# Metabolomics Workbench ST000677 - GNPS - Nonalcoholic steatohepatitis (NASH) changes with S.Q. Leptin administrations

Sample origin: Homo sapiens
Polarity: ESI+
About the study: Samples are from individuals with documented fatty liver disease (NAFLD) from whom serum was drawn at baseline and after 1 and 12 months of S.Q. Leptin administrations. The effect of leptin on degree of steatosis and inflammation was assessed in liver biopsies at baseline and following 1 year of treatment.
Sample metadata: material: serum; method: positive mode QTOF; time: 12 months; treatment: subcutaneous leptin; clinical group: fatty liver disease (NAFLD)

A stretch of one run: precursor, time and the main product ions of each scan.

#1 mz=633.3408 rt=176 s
633.3445:100; 59.0634:36; 353.1958:7; 616.1848:6; 615.4160:4; 491.2052:4; 103.0870:4; 102.1288:4; 103.1292:3; 631.5201:2; 299.2743:2

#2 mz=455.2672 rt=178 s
321.2097:100; 455.2690:78; 395.2426:24; 414.2693:9; 335.2242:4; 320.1929:3; 420.3447:3

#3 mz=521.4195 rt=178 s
521.4230:100; 503.4056:25; 504.4147:24; 486.3998:10; 467.3856:9; 485.3980:9; 468.3924:7; 391.3633:6; 461.2677:6; 503.3283:5; 184.0736:4; 349.3125:4; 223.1738:3; 279.2303:3; 450.3782:3; 161.1340:3; 401.2556:2; 251.2045:2; 59.0625:2; 461.1854:2; 458.4011:2; 345.2803:2; 277.2063:1; 461.3324:1; 121.0975:1; 164.9160:1; 280.2377:1; 279.2462:1

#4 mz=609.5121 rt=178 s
609.5089:100; 592.4628:29; 574.4940:13; 591.4539:12; 433.3685:12; 59.0629:9; 167.0661:7; 574.4416:5; 573.4999:4; 568.2796:4; 527.2500:4; 527.4315:4; 331.1786:3; 314.1331:3; 277.2086:3; 463.3020:3; 420.3854:3; 313.1346:2; 293.1948:2; 281.2475:2; 280.2307:2; 433.3916:2; 295.2199:1; 71.0625:1; 95.0844:1; 184.0678:1; 331.2133:1; 279.2368:1

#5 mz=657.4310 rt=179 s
657.4343:100; 301.1398:41; 379.2813:16; 640.3210:4; 59.0615:4; 377.1905:2; 463.1987:2; 359.1773:2; 377.2125:2; 621.4370:1; 511.1767:1; 584.2348:1; 582.2466:1; 511.1894:1; 445.3443:1

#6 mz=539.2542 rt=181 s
539.2561:100; 522.4195:33; 159.0792:16; 184.0733:12; 521.4169:9; 504.4098:8; 261.1104:8; 483.1782:8; 392.3684:5; 175.0123:4; 504.4496:4; 107.0516:4; 373.1050:3; 231.0848:3; 279.2309:3; 373.0963:3; 521.3437:2; 521.3694:2; 503.4119:2; 486.3976:2; 481.2536:2; 479.2616:2; 462.3089:2; 403.2299:2; 131.0847:2; 357.0615:2; 144.0575:2; 287.1411:2

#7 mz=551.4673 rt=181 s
551.4615:100; 533.4513:82; 534.2939:17; 497.4352:13; 491.3220:10; 120.0887:9; 515.4549:9; 419.3386:7; 265.2088:6; 515.4304:6; 417.3647:5; 133.0654:5; 373.3040:4; 389.3377:4; 497.4121:4; 279.2286:4; 431.3541:3; 419.3644:3; 391.3277:3; 379.3508:3; 251.2021:3; 59.0676:3; 516.3942:2; 515.4206:2; 109.0968:2; 391.3514:2; 97.1025:2; 271.2232:2

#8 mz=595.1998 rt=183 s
560.4760:100; 578.4780:71; 595.2018:50; 559.4763:41; 542.4650:32; 577.4956:27; 317.1140:23; 577.4683:14; 523.4616:10; 59.0636:9; 391.3692:8; 279.2256:8; 541.4738:8; 406.3707:8; 405.3616:7; 319.1965:6; 392.3657:5; 279.2350:5; 317.1396:4; 391.3468:4; 428.3592:4; 307.2668:3; 524.4583:3; 448.3681:3; 405.3846:3; 524.4340:2; 463.3945:2

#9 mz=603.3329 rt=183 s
603.3307:100; 323.2755:12; 435.1689:7; 543.3890:3; 59.0625:3; 435.1837:3; 585.4669:2; 545.2701:2; 545.2961:2; 543.3688:2; 601.4587:2; 585.5170:2; 379.0999:1; 229.0008:1; 545.4294:1; 321.2599:1; 585.4359:1; 71.0643:1

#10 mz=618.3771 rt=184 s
618.3760:100; 88.1129:34; 338.2360:7; 337.2332:6; 531.2570:5; 531.2782:4; 455.3438:3; 573.3179:2; 616.5336:2; 601.4611:2; 88.0750:2; 339.2441:1; 161.1332:1; 435.1626:1

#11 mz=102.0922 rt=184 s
60.0471:100; 102.0918:73; 60.0835:13

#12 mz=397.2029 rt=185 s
397.2076:100; 119.0849:70; 199.1091:29; 263.1332:27; 263.1170:19; 256.9641:17; 380.2534:16; 135.0798:15; 379.3004:12; 133.0680:12; 380.3250:8; 59.0623:7; 69.0346:7; 379.3155:4; 91.0589:4; 279.1512:3; 119.0269:2; 105.0693:2

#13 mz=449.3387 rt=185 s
449.3396:100; 59.0620:39; 431.3402:3; 305.2751:1; 391.2988:1; 58.8871:1; 319.2725:1

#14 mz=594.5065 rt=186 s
559.4653:100; 577.4733:72; 541.4548:17; 405.3706:8; 391.3537:6; 279.2326:6; 523.4449:5; 477.3912:5; 447.3393:4; 419.3897:3; 449.3589:3

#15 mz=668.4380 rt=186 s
59.0628:100; 651.4543:94; 651.2150:36; 651.3014:36; 605.4807:35; 140.0641:17

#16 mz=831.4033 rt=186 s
553.2517:100; 831.4105:33; 301.1377:11

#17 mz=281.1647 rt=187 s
151.0276:100; 150.0257:84; 149.0230:53; 281.1637:32; 207.0904:17; 206.0907:9; 205.0833:5; 121.0288:4; 122.0314:3; 123.0318:3; 263.2387:2

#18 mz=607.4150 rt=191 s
301.1401:100; 323.2240:69; 329.2421:61; 431.3853:51; 165.0904:22; 572.4718:8; 590.4741:8; 341.2297:3; 589.4822:3; 547.2473:2

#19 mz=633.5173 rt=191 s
633.5106:100; 59.0626:7; 353.1980:6; 616.1675:3; 615.4869:2; 575.4641:2; 631.5107:2; 616.5242:2; 598.4932:2; 470.3568:2; 597.4302:1; 355.2225:1; 615.4424:1; 615.2097:1; 573.3041:1; 598.4645:1; 353.2756:1; 598.4138:1; 339.2480:1; 351.1933:1; 353.2545:1; 631.3432:1; 631.4496:1; 616.4619:1; 597.8736:1; 573.2638:1

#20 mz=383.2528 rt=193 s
323.2248:100; 383.2523:91; 301.1414:7; 341.2338:4; 324.2321:2

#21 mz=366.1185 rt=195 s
88.1125:100; 349.2992:7; 279.0912:6; 331.3029:3; 324.2163:3; 88.0761:3; 349.1964:2

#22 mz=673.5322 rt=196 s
329.2423:100; 673.5362:73; 367.2818:18; 389.2597:6; 613.5017:3

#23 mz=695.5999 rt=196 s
351.3081:100; 695.5950:41; 580.5391:10; 635.4633:8; 350.3039:4

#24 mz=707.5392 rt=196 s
707.5356:100; 346.3010:17; 345.2990:15; 362.3268:15; 363.3257:13; 327.2895:11; 328.2920:10; 663.4655:3; 363.0770:2; 253.2518:2; 254.2548:1; 705.2720:1; 647.4259:1; 272.2621:1; 429.3031:1; 705.3113:1

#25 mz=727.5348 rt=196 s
667.5163:100; 443.2666:17; 727.5350:12; 309.2110:9; 607.4980:7; 323.2266:4; 383.2473:4

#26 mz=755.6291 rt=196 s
755.6285:100; 411.2396:10; 59.0628:7; 411.2615:6; 329.2308:4; 737.4785:4; 329.2474:4; 695.4263:4; 695.4921:3; 711.4992:2; 654.5525:2; 411.1531:1; 695.5342:1; 657.4372:1; 583.3945:1; 471.1682:1; 695.5068:1; 695.5223:1

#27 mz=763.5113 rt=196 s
763.5084:100; 727.5345:20; 653.4905:15; 635.5020:8; 383.2518:8; 690.4680:7; 419.2217:6; 309.2075:6; 635.4692:5; 401.2612:5; 401.2456:4; 703.4600:4; 690.4332:3; 419.2079:3; 705.5026:3; 616.4329:2; 643.4404:1; 330.2443:1; 419.3116:1; 185.0804:1; 616.4014:1; 580.4052:1; 419.3311:1

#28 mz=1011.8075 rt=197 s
1011.8070:100; 667.5149:59; 727.5374:8; 951.7255:3; 309.2101:2; 635.4989:1

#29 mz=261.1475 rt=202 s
98.9743:100; 140.0015:47; 180.9799:28; 99.9813:26; 141.0073:25; 200.0249:24; 158.9968:17; 219.0480:15; 159.9998:11; 226.1770:10; 54.9862:10; 208.1889:10; 140.0102:8; 139.0109:8

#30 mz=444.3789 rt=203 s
444.3798:100; 59.0619:28; 324.2326:19; 409.3668:19; 427.3824:7; 384.2502:6; 323.2194:6; 381.3596:6; 363.3707:6; 409.3294:4; 427.3627:4; 185.1198:3; 231.2163:3; 391.3781:2; 384.2876:2; 310.2218:2; 281.2831:2; 157.1221:2; 267.2654:1; 185.1073:1; 139.1041:1; 57.0728:1; 395.3278:1; 391.3502:1; 384.2410:1; 345.3498:1; 323.2603:1

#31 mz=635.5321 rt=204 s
635.5341:100; 59.0640:11; 355.2178:4; 618.4342:3; 337.2058:2; 573.4456:1; 355.2446:1; 553.2605:1; 599.4874:1; 575.4092:1; 553.2313:1; 301.1325:1; 515.1283:1

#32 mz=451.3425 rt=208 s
451.3460:100; 59.0621:19; 434.3672:6; 416.3694:4; 350.2456:4; 60.0650:4; 391.3506:4; 433.3924:4; 416.3496:3; 433.4218:3; 415.3416:3; 149.0277:3; 173.0727:3; 300.2807:2; 60.0703:2; 415.3623:2; 223.1212:1; 434.3852:1; 410.3451:1; 375.3357:1; 88.1132:1; 301.1349:1; 123.1099:1; 434.3434:1

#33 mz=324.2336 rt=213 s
149.0228:100; 279.1567:94; 205.0866:40; 112.0785:11; 146.0624:11; 289.1614:8; 279.0898:7; 289.2042:5; 307.2566:5; 307.1622:5; 223.1210:5; 121.0247:3; 307.2186:3; 289.1812:3; 201.0511:2; 242.2494:2

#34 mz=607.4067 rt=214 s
607.4086:100; 165.0900:11; 329.2409:4; 429.3774:4; 59.0629:4; 217.1067:2; 589.4649:2; 301.1368:2; 589.4944:1; 184.0720:1; 572.4839:1; 571.4829:1; 547.4999:1; 223.2256:1

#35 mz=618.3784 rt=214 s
618.3780:100; 88.1124:14; 531.2697:3; 600.4503:2; 601.4675:2; 337.2280:2; 477.3684:1; 441.3123:1; 283.2600:1; 558.3419:1; 583.4834:1; 506.1757:1; 506.1884:1; 339.2403:1; 601.5358:1; 337.2446:1; 338.2404:1; 455.3510:1; 601.5038:1; 573.3358:1; 321.2296:1; 119.0865:1; 469.3335:1

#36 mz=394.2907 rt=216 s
394.2945:100; 151.0279:42; 150.0247:35; 149.0226:29; 152.0314:17; 377.3267:11; 282.1694:6; 116.1427:6; 281.1654:6; 169.0390:6; 168.0384:5; 195.1224:3; 377.3423:3; 167.0330:2; 282.1824:2; 71.0880:2; 377.2679:2; 349.9161:2; 334.1744:2; 170.0454:2; 263.1574:2; 229.9402:2; 359.1936:2; 57.0721:2; 115.0859:2; 84.0803:2; 290.0020:1; 88.1080:1

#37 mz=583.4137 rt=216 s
583.4117:100; 566.2455:20; 565.4056:14; 297.1198:4; 429.2859:4; 219.1714:3; 565.4905:3; 566.4493:3; 219.1352:3; 135.1211:2; 510.1764:2; 523.3491:2; 530.4506:2; 581.5455:2; 473.3350:2; 485.3393:2; 548.5040:2; 305.2602:2; 566.4975:2; 547.3660:2; 145.0998:2; 548.4646:2; 125.0945:2; 491.3327:2; 413.2695:2; 175.1505:2; 187.1484:1; 59.0632:1

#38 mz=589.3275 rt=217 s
589.3237:100; 59.0630:11; 572.5067:1; 571.4543:1; 572.3259:1; 572.4545:1; 545.1629:1; 531.2970:1; 587.4405:1; 119.0876:1

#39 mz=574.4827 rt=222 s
557.4536:100; 574.4767:89; 279.1578:41; 149.0225:21; 205.0852:16; 279.2310:14; 277.2151:14; 539.4431:12; 473.3596:7; 521.4346:6; 296.1860:2; 455.3425:2

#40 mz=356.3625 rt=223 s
356.3580:100; 59.0629:81; 339.3274:44; 298.3116:17; 253.1427:10; 88.1122:8; 321.1666:6; 321.2757:6; 339.2339:5; 279.2395:5; 150.0294:5; 321.2855:4; 249.1833:4; 339.3034:4; 338.1891:4; 338.3412:4; 311.3006:3; 298.3373:3; 324.2942:3; 303.3005:3; 164.9332:3; 161.0914:2; 123.1141:2; 183.1206:2; 133.0662:2

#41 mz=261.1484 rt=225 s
98.9743:100; 141.0066:61; 160.0028:53; 159.0004:50; 159.0291:48; 99.9802:44; 140.0041:41; 261.1498:35; 201.0786:28; 219.0633:26; 160.0491:17; 220.0525:13; 201.0599:12; 244.1453:7; 201.0249:6

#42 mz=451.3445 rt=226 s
451.3469:100; 59.0624:26; 60.0657:5; 433.3590:4; 60.0835:4; 434.3675:3; 173.0798:2; 419.3521:2; 151.1065:2; 392.2950:2; 262.1387:1; 416.3421:1; 356.9347:1; 121.0962:1; 60.0926:1

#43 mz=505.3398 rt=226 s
505.3383:100; 59.0619:20; 447.3749:17; 447.4016:6; 392.2858:6; 469.3868:4; 446.3663:3; 445.2458:3; 470.3796:3; 426.9128:2; 134.0697:2; 133.0657:1; 133.0901:1; 487.4192:1; 104.9876:1; 165.0928:1; 324.2276:1

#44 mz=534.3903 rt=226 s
534.3904:100; 88.1127:26; 397.0507:23; 369.0136:12; 517.4339:12; 144.1156:11; 516.3878:10; 516.4318:10; 143.1605:8; 517.2374:7; 143.1216:4; 517.4147:4; 239.1267:3; 517.3938:2; 499.4171:2; 481.3990:2; 439.1215:2

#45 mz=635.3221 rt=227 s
635.3235:100; 579.2615:17; 523.2036:10; 467.1403:4; 219.1757:3; 361.0929:1; 59.0616:1; 271.1987:1; 279.1107:1; 163.1079:1; 241.1990:1; 297.1296:1; 215.1453:1; 633.3184:1; 355.2260:1; 417.1878:1; 335.1844:1

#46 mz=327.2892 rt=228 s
98.9844:100; 174.9919:63; 251.0002:56; 309.2773:49; 215.0230:47; 327.2932:28; 153.0683:28; 251.0486:24; 152.0604:20; 233.0356:19; 228.0952:12; 239.2299:11; 310.3076:10; 59.0624:9; 168.0556:8; 229.1002:8; 77.0388:7; 310.2214:6; 151.0502:6; 71.0892:6; 80.9767:5; 286.1734:5; 226.1095:5; 109.1019:5; 95.0858:5; 137.1300:4; 69.0742:4; 226.1357:4

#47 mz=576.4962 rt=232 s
559.4659:100; 576.4925:90; 279.2310:32; 541.4606:14; 523.4479:7; 447.3482:3

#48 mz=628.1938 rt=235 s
371.1014:100; 628.1929:90; 355.0702:81; 445.1202:27; 223.0636:23; 281.0515:16; 341.0176:15; 266.9998:15; 429.0901:15; 593.1595:9; 297.0821:8; 611.1653:7; 207.0320:5; 241.0725:4; 389.1131:3

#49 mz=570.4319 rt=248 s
570.4375:100; 177.0898:24; 517.4603:18; 553.4804:17; 489.4650:16; 535.4684:15; 371.2117:6; 499.4525:5; 507.4733:3; 255.2307:3; 281.2427:3; 133.0642:2; 263.2354:2; 471.4522:2; 553.3969:2; 273.2438:2; 442.9915:2; 377.3470:1; 475.4188:1; 503.4274:1; 180.1082:1; 413.2734:1; 510.2281:1; 298.2817:1; 237.2240:1; 88.1120:1; 219.2105:1; 59.0624:1

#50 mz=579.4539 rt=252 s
579.4526:100; 301.1398:77; 562.4872:16; 561.4849:12; 544.4817:6; 543.4815:3

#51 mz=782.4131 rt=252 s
782.4100:100; 184.0711:16; 599.4985:1; 413.2538:1; 723.4865:1; 722.4328:1; 504.2526:1
